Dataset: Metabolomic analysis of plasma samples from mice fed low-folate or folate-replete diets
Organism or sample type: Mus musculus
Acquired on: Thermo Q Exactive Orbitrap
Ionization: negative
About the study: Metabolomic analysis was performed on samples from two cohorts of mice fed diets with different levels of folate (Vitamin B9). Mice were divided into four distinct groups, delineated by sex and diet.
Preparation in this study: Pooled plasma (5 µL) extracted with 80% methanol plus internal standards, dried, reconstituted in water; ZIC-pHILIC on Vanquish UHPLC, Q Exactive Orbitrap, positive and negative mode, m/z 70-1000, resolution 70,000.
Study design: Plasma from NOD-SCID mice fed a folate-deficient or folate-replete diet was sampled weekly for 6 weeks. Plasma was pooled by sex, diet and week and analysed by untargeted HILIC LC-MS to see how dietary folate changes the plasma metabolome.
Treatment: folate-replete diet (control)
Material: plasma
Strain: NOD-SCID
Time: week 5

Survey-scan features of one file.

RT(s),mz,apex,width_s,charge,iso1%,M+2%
219,193.062,2.8e4,19,-,-,-
219,137.941,2.1e4,78,-,-,-
220,137.036,8.0e4,22,-,-,-
220,310.903,3.1e4,59,-,-,-
220,94.984,3.0e4,16,-,-,-
220,639.273,2.2e4,70,-,-,-
220,213.013,2.2e4,22,-,-,-
221,169.834,6.4e4,60,-,-,-
221,147.067,5.7e4,28,-,-,-
221,411.091,5.5e4,72,-,-,-
221,255.089,4.4e4,26,-,-,-
221,264.001,3.2e4,12,-,-,-
221,149.025,2.3e4,57,-,-,-
222,169.018,1.1e5,14,-,-,-
222,292.892,5.3e4,60,-,-,-
223,229.120,4.6e4,26,-,-,-
225,203.998,8.1e4,13,-,-,-
225,203.003,6.6e4,13,-,-,-
225,343.065,4.7e4,84,-,-,-
225,443.027,2.4e4,14,-,-,-
226,233.013,4.3e4,14,-,-,-
226,206.951,2.3e4,66,-,-,-
227,189.132,2.5e4,140,-,-,-
228,177.023,5.1e4,13,-,-,-
228,283.083,4.9e4,20,-,-,-
228,467.142,4.7e4,26,-,-,-
228,153.067,3.0e4,189,-,-,-
229,396.866,7.7e4,35,1,34,-
231,191.083,1.7e5,19,1,13,-
231,309.102,5.3e4,43,-,-,-
231,140.979,4.3e4,82,-,-,-
231,414.877,4.1e4,32,-,-,-
232,79.957,1.1e5,12,-,-,-
232,378.033,4.0e4,14,-,-,-
232,357.885,2.2e4,49,-,-,-
232,518.851,2.2e4,37,-,-,-
233,94.978,3.4e4,102,-,-,-
234,202.019,4.2e4,11,-,-,-
234,410.043,2.2e4,161,-,-,-
235,111.020,2.1e5,14,-,-,-
235,200.952,2.3e4,23,-,-,-
238,226.049,3.8e4,18,-,-,-
238,164.984,3.1e4,80,-,-,-
238,251.079,2.7e4,14,-,-,-
238,195.034,2.3e4,17,-,-,-
239,339.950,3.0e4,15,-,-,-
240,507.953,6.5e4,12,-,-,-
240,252.088,6.0e4,25,-,-,-
240,81.046,3.8e4,172,-,-,-
240,132.057,3.2e4,196,-,-,-
240,186.056,2.6e4,9,-,-,-
240,236.174,2.5e4,170,-,-,-
240,166.041,2.3e4,114,-,-,-
240,94.068,2.3e4,6,-,-,-
240,700.505,2.2e4,23,-,-,-
240,225.150,2.1e4,11,-,-,-
241,212.086,9.8e4,9,-,-,-
241,211.918,7.1e4,7,-,-,-
241,212.038,4.7e4,5,-,-,-
241,158.062,3.9e4,19,-,-,-
241,489.942,3.8e4,12,-,-,-
241,289.951,2.4e4,12,-,-,-
241,423.029,2.3e4,11,-,-,-
241,132.930,2.3e4,43,-,-,-
241,164.036,2.2e4,48,-,-,-
241,613.223,2.2e4,12,-,-,-
241,154.051,2.2e4,61,-,-,-
242,423.091,1.7e5,15,1,16,-
242,462.969,7.2e4,8,-,-,-
242,249.959,4.5e4,17,-,-,-
242,401.047,4.5e4,15,-,-,-
242,493.914,3.9e4,13,-,-,-
242,133.030,3.0e4,15,-,-,-
242,309.902,3.0e4,12,-,-,-
242,172.098,3.0e4,37,-,-,-
242,483.066,3.0e4,8,-,-,-
242,203.870,2.9e4,79,-,-,-
242,213.994,2.9e4,6,-,-,-
242,658.085,2.8e4,6,-,-,-
242,166.062,2.8e4,9,-,-,-
242,210.995,2.5e4,12,-,-,-
242,82.030,2.5e4,189,-,-,-
242,97.030,2.4e4,101,-,-,-
242,74.025,2.1e4,15,-,-,-
242,126.905,2.1e4,21,-,-,-
244,132.045,1.5e5,17,-,-,-
244,273.977,9.9e4,13,-,-,-
244,221.183,4.1e4,23,-,-,-
244,205.868,3.1e4,33,-,-,-
244,111.057,2.7e4,24,-,-,-
244,88.004,2.6e4,101,-,-,-
244,82.041,2.3e4,85,-,-,-
244,114.902,2.2e4,12,-,-,-
244,197.083,2.2e4,9,-,-,-
245,463.946,2.3e5,15,1,19,14
245,385.968,1.1e5,17,1,14,-
245,130.932,4.5e4,127,-,-,-
245,131.038,4.0e4,15,-,-,-
245,200.174,3.4e4,107,-,-,-
245,149.010,3.3e4,138,-,-,-
245,541.923,3.1e4,19,-,-,-
245,241.966,2.5e4,40,-,-,-
245,571.892,2.5e4,12,-,-,-
245,197.155,2.3e4,20,-,-,-
246,211.922,9.9e4,14,-,-,-
246,211.986,5.7e4,19,-,-,-
246,77.970,3.4e4,199,-,-,-
246,518.851,2.8e4,44,-,-,-
246,211.967,2.6e4,9,-,-,-
246,311.899,2.4e4,7,-,-,-
246,212.076,2.3e4,30,-,-,-
246,292.768,2.1e4,27,-,-,-
247,107.050,1.7e5,19,-,-,-
247,165.056,7.2e4,14,-,-,-
247,390.124,3.3e4,13,-,-,-
247,116.051,2.5e4,18,-,-,-
247,199.000,2.1e4,6,-,-,-
248,201.018,2.7e4,15,-,-,-
248,281.903,2.1e4,61,-,-,-
250,92.026,2.7e4,144,-,-,-
251,430.979,2.4e4,11,-,-,-
251,191.108,2.3e4,94,-,-,-
251,94.030,2.3e4,42,-,-,-
251,207.140,2.1e4,103,-,-,-
252,353.001,1.2e5,16,1,14,-
252,131.072,7.4e4,32,-,-,-
252,96.009,3.8e4,205,-,-,-
252,166.046,3.1e4,46,-,-,-
252,141.067,2.5e4,196,-,-,-
253,148.907,1.1e5,5,-,-,-
253,440.874,4.9e4,168,-,-,-
253,164.987,3.2e4,12,-,-,-
253,280.265,2.3e4,20,-,-,-
253,125.097,2.2e4,73,-,-,-
254,320.896,9.0e4,131,-,-,-
254,223.081,3.9e4,24,-,-,-
254,180.067,2.6e4,42,-,-,-
254,178.881,2.2e4,5,-,-,-
256,259.130,2.2e4,18,-,-,-
257,219.165,2.2e4,70,-,-,-
258,297.918,4.4e4,177,-,-,-
258,188.093,4.3e4,35,-,-,-
258,111.009,3.7e4,17,-,-,-
258,251.166,2.5e4,157,-,-,-
259,112.041,9.7e4,25,-,-,-
259,225.089,2.6e4,24,-,-,-
259,766.545,2.4e4,11,-,-,-
259,296.764,2.3e4,5,-,-,-
260,396.044,3.5e4,17,-,-,-
262,200.003,3.8e4,16,-,-,-
263,135.945,5.0e4,220,-,-,-
263,402.889,2.2e4,44,-,-,-
264,380.906,5.7e4,106,-,-,-
264,86.025,3.6e4,96,-,-,-
264,114.056,2.6e4,198,-,-,-
264,462.856,2.3e4,34,-,-,-
265,387.142,7.9e4,26,-,-,-
266,158.083,3.3e4,28,-,-,-
268,223.077,2.8e4,59,-,-,-
269,215.104,9.7e4,28,-,-,-
270,220.937,9.8e4,221,-,-,-
271,275.936,3.9e4,96,-,-,-
274,399.059,3.2e4,28,-,-,-
274,166.047,2.9e4,67,-,-,-
274,277.932,2.8e4,175,-,-,-
274,426.021,2.5e4,23,-,-,-
274,338.137,2.4e4,48,-,-,-
274,185.013,2.2e4,11,-,-,-
275,302.929,3.9e4,143,-,-,-
275,146.083,2.3e4,24,-,-,-
276,400.056,1.2e5,30,-,-,-
276,322.078,4.0e4,28,-,-,-
276,439.877,2.6e4,136,-,-,-
276,725.517,2.2e4,12,-,-,-
277,392.070,6.0e4,26,-,-,-
277,371.145,5.7e4,13,-,-,-
277,385.166,4.2e4,20,-,-,-
277,195.034,2.8e4,16,-,-,-
277,240.086,2.8e4,22,-,-,-
278,155.002,5.1e4,18,-,-,-
278,83.025,2.9e4,174,-,-,-
280,256.156,6.0e4,14,-,-,-
280,202.073,3.6e4,24,-,-,-
280,330.998,2.6e4,19,-,-,-
280,93.001,2.4e4,88,-,-,-
280,168.028,2.3e4,23,-,-,-
280,401.057,2.2e4,25,-,-,-
281,293.117,3.9e4,30,-,-,-
282,150.018,3.8e4,20,-,-,-
282,402.983,2.5e4,17,-,-,-
282,90.028,2.4e4,29,-,-,-
283,472.974,8.8e4,20,-,-,-
283,394.997,5.2e4,19,-,-,-
284,117.020,2.4e5,26,-,-,-
284,149.046,6.5e4,23,-,-,-
284,189.005,3.4e4,22,-,-,-
284,161.010,2.4e4,17,-,-,-
286,221.031,2.0e5,23,1,9,-
286,174.056,5.7e4,18,-,-,-
286,319.900,2.2e4,53,-,-,-
